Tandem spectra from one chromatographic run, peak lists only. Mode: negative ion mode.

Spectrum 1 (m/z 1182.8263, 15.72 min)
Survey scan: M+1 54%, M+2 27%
93.925 777; 150.955 989; 197.131 952; 207.233 870; 224.775 850; 248.804 978; 349.764 1000; 399.234 955; 460.352 1000; 571.015 980; 624.238 873

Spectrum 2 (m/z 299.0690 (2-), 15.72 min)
51.099 51; 53.977 56; 60.835 110; 93.975 48; 108.871 53; 123.650 55; 125.832 49; 213.014 87; 215.645 145; 215.671 164; 228.990 62; 232.984 94; 236.302 51; 246.418 50; 250.995 58; 257.021 1000; 278.984 492; 299.067 421; 306.135 56

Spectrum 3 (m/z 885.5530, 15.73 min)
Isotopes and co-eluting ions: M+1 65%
62.966 392; 125.968 411; 125.986 359; 159.072 373; 197.204 427; 302.189 1000; 443.929 480

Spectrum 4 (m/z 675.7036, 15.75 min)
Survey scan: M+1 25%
61.012 448; 61.015 587; 162.805 311; 327.095 378; 364.200 383; 373.457 408; 394.157 411; 675.707 1000

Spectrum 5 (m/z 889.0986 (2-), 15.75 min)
184.386 151; 227.201 1000; 364.072 177; 433.649 169; 774.487 252; 810.784 187; 889.094 317; 898.577 286; 1352.911 199

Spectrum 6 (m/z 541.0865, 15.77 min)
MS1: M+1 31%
61.014 81; 144.963 50; 164.991 43; 195.023 88; 213.014 917; 250.749 56; 497.017 74; 497.096 1000

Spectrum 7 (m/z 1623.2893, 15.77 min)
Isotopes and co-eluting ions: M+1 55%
140.673 480; 168.781 521; 282.356 512; 528.699 537; 1033.090 584; 1623.282 1000

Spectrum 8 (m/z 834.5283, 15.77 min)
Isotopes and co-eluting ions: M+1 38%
60.663 312; 61.014 689; 65.399 334; 89.841 383; 128.332 348; 158.696 329; 283.264 1000; 536.824 381

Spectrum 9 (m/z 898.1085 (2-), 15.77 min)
131.629 228; 136.942 233; 199.171 321; 227.202 1000; 331.492 277; 355.192 281; 528.518 258; 679.404 455; 1405.263 289; 1532.102 284

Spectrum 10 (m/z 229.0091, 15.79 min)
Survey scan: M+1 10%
229.009 1000

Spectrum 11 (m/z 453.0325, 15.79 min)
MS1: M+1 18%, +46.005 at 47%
96.981 70; 112.985 111; 136.142 75; 143.010 158; 192.824 76; 213.014 434; 217.921 151; 217.943 187; 453.035 1000

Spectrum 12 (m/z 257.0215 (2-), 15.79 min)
54.825 81; 61.007 138; 77.831 79; 106.044 79; 129.500 75; 162.888 93; 187.682 84; 213.014 1000; 216.990 278; 217.923 147; 236.997 202; 257.022 380

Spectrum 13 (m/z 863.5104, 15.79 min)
91.930 279; 122.936 305; 181.785 347; 213.014 589; 217.233 1000; 404.049 352; 460.799 330; 598.740 342

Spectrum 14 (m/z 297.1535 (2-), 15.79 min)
50.231 17; 53.265 15; 60.717 32; 76.065 16; 91.843 14; 95.846 15; 108.427 16; 179.372 15; 183.011 100; 184.020 23; 217.210 56; 228.988 39; 248.997 29; 256.984 55; 276.991 62; 297.153 1000

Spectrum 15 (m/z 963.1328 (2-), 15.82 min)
190.288 271; 210.017 1000; 227.202 945; 235.201 300; 236.909 325; 1154.798 326; 1668.534 319

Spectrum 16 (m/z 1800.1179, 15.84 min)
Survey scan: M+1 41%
124.919 569; 282.217 500; 297.146 508; 323.883 555; 628.343 508; 957.301 626; 1150.041 592; 1800.115 1000

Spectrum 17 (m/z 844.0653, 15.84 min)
61.006 1000; 162.077 702; 169.904 606; 180.073 839

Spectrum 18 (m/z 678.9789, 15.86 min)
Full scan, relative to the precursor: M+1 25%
53.052 42; 61.010 65; 83.988 45; 106.999 35; 155.196 34; 166.992 1000; 314.986 138; 316.769 35; 437.184 45; 678.972 247

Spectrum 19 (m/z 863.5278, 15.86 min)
61.007 1000; 76.947 464; 213.014 840; 302.236 623; 546.016 452; 665.204 470

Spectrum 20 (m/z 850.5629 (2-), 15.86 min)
61.007 1000; 66.075 417; 87.119 377; 109.047 414; 111.186 365; 133.655 401; 194.464 438; 284.921 461; 285.061 513; 442.131 456

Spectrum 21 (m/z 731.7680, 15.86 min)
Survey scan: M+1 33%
56.044 315; 61.005 1000; 64.000 403; 192.005 299; 280.229 376; 302.196 877; 601.248 366

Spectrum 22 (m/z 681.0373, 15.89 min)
58.901 488; 61.004 1000; 134.084 458; 148.946 453; 397.786 440; 436.537 479; 452.037 555; 631.489 454; 681.033 955

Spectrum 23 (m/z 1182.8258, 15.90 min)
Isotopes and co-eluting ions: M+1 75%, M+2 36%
103.073 736; 132.987 726; 197.128 889; 285.749 995; 747.731 1000; 961.669 792

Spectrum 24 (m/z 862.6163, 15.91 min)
61.006 827; 157.082 448; 213.014 1000; 407.820 470; 410.376 463; 439.406 497; 703.735 532

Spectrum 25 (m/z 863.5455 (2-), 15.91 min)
60.834 218; 60.838 216; 71.228 128; 90.073 152; 117.894 195; 123.025 132; 160.077 173; 213.014 353; 215.657 1000; 243.755 155; 757.539 160

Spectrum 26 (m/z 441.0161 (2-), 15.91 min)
53.992 64; 55.434 76; 57.900 66; 59.135 62; 60.834 123; 64.757 73; 77.236 65; 90.036 69; 96.959 209; 131.141 62; 135.453 61; 144.963 81; 215.643 449; 367.272 73; 441.018 1000

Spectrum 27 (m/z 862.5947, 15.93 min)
61.007 1000; 245.151 434; 294.135 458; 448.807 565; 510.171 532

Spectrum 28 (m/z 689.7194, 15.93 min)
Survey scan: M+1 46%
54.928 501; 61.006 1000; 61.010 832; 84.970 495; 109.130 466; 343.874 622; 414.867 611; 689.710 837

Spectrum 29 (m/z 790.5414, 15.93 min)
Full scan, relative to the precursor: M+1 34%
61.003 737; 61.006 1000; 281.841 557; 302.243 572; 432.854 597

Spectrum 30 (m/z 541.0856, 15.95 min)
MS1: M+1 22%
62.066 37; 79.034 31; 111.035 39; 144.964 51; 170.157 36; 195.023 76; 213.014 734; 213.037 42; 217.016 138; 217.171 34; 231.024 33; 418.717 47; 497.018 68; 497.096 1000

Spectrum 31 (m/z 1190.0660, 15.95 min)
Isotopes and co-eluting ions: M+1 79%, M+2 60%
189.056 500; 218.920 1000; 218.943 719; 438.934 551

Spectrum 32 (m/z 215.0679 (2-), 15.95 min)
60.797 291; 63.941 130; 64.273 135; 125.872 150; 128.995 195; 147.313 144; 166.992 612; 182.861 214; 194.987 1000; 195.005 225

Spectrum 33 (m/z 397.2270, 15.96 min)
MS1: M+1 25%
96.959 457; 126.126 74; 216.020 423; 222.869 75; 300.751 84; 356.982 80; 376.989 141; 397.226 1000

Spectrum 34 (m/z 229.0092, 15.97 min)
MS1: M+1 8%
229.009 1000

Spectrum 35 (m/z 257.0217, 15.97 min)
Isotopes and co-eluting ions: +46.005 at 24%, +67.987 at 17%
51.985 102; 61.911 90; 119.888 96; 206.818 102; 213.014 1000; 216.990 348; 236.996 181

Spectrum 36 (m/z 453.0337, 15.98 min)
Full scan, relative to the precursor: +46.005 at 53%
71.081 74; 92.995 104; 112.985 92; 143.010 132; 213.014 400; 217.187 120; 217.211 166; 233.887 74; 264.710 68; 348.982 91; 453.035 1000

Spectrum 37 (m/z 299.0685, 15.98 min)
61.012 89; 95.068 52; 161.027 48; 213.014 113; 228.986 46; 232.982 70; 238.994 61; 253.255 88; 257.022 1000; 278.984 572; 299.069 451

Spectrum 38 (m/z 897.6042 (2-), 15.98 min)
130.147 336; 134.253 271; 199.169 293; 227.202 1000; 246.987 261; 256.279 306; 257.723 320; 286.720 327; 392.659 356; 426.507 408; 528.345 299; 679.406 368; 703.881 377; 783.501 354

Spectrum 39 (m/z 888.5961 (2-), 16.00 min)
75.750 358; 78.958 1000; 104.589 357; 184.814 338; 227.201 415; 348.967 415; 374.041 351; 413.615 402

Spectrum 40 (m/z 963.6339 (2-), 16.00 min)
189.193 262; 210.018 823; 225.185 284; 225.602 244; 227.201 1000; 278.868 263; 352.366 303; 699.238 308; 703.572 327; 849.027 361; 1238.437 349; 1274.491 349

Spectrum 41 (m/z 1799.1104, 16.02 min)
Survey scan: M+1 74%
158.924 779; 204.958 455; 302.237 1000; 320.315 459; 951.807 564; 1178.867 625; 1799.099 818

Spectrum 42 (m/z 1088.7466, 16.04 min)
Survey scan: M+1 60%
101.071 274; 140.110 276; 143.118 453; 144.102 297; 155.081 472; 157.134 248; 186.124 468; 197.128 1000; 225.160 319; 388.110 252; 496.398 250; 669.814 268; 893.629 363

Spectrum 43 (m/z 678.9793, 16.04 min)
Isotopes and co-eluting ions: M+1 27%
53.039 29; 61.008 63; 94.017 38; 166.992 1000; 312.086 41; 314.986 145; 347.985 41; 606.748 41; 678.982 111

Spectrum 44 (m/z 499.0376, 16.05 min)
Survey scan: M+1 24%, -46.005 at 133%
61.006 284; 108.868 165; 215.256 397; 215.261 301; 216.264 187; 280.793 172; 302.235 295; 453.033 1000

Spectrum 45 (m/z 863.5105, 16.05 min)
61.005 862; 85.090 354; 201.242 402; 213.014 1000; 228.125 452; 338.660 360; 483.720 402

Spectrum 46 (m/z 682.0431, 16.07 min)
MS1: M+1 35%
61.002 398; 61.006 580; 213.015 648; 304.293 311; 357.816 336; 389.048 316; 400.113 289; 424.854 286; 453.030 1000; 682.041 647

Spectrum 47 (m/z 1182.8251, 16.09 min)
97.855 218; 100.005 177; 180.567 221; 216.649 1000; 322.560 208; 381.109 214

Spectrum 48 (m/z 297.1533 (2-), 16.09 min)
50.084 16; 59.516 16; 60.717 29; 92.927 20; 183.011 92; 183.104 15; 184.018 25; 217.219 70; 228.990 20; 253.252 18; 256.984 59; 276.987 76; 297.153 1000

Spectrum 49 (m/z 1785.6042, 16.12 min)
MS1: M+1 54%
147.313 550; 188.842 536; 281.314 591; 302.168 1000; 314.141 673; 1009.284 625; 1638.021 808

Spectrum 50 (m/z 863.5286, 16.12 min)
213.015 1000; 297.202 453; 415.159 459; 451.131 459; 845.082 489; 858.134 407

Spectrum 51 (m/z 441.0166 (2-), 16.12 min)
60.834 139; 93.714 57; 96.959 206; 107.994 60; 131.414 58; 132.643 63; 215.639 297; 223.564 62; 224.467 65; 228.406 62; 441.016 1000

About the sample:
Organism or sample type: Mus musculus
Instrument: Thermo Q Exactive HF-X Orbitrap
Preparation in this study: Flash-frozen liver crushed, extracted with water/methanol/MTBE with EquiSplash internal standard, reconstituted in IPA; RP C18 BEH LC, positive/negative switching, top 5 DDA on Q Exactive.
Study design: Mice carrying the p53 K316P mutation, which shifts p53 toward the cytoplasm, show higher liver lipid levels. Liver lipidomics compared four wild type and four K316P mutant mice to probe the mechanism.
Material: liver
Extract: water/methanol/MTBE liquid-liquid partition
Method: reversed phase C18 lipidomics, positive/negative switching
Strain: C57BL/6J
Genotype: wild type
Dataset: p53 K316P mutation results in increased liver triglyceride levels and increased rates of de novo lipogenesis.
